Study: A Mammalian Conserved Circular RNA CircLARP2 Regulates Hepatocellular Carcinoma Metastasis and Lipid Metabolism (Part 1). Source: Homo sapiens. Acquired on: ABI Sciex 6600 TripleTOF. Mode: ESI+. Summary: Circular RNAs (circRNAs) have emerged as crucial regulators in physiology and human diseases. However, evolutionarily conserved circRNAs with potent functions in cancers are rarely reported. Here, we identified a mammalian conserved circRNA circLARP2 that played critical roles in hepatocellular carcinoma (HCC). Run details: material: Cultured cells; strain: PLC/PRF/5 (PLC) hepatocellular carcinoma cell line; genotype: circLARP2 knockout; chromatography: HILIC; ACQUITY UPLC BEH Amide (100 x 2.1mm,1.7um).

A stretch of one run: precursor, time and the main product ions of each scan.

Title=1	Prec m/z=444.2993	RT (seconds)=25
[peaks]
45.0323  33
89.0613  100
133.0858  33
151.0952  100
341.2628  67
341.2784  33
347.3092  67

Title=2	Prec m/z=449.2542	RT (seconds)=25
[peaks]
369.2369  6
369.2936  100

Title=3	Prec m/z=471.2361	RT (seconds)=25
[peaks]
369.3098  60
471.2303  100

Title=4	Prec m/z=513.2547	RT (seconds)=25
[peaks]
375.1713  100
375.1876  100
457.2246  50

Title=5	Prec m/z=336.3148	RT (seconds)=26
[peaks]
43.0166  33
45.0323  100
57.0707  33
67.0478  33
67.0570  33
69.0695  33
71.0845  33
81.0720  33
89.0574  100
95.0837  33
97.1003  67
109.0948  33
116.0537  33
123.1218  33
125.0958  33
128.1062  33
193.1984  33
319.2905  33

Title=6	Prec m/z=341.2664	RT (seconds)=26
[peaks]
81.0644  20
91.0576  40
109.1036  20
152.0641  20
165.0653  20
167.0790  20
215.0150  20
247.0448  20
251.0387  20
265.0485  20
341.2706  100

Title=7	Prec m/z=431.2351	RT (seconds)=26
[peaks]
57.0675  8
98.9815  8
129.0607  8
152.9978  8
208.9388  8
261.0169  42
263.0482  33
263.0619  8
319.1098  87
326.9771  17
337.0394  25
337.0601  8
375.1658  100
375.2012  17

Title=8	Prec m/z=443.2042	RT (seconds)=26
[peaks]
323.2449  50
385.1717  100
385.1910  100

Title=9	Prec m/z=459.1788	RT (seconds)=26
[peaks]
347.1600  40
403.2048  20
459.1828  100

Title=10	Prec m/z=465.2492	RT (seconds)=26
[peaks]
385.2931  100

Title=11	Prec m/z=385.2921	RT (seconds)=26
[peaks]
327.9790  7
385.2903  100

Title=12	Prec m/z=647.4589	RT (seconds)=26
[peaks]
441.2816  1
495.2614  1
551.3285  4
607.3984  1
647.4637  100
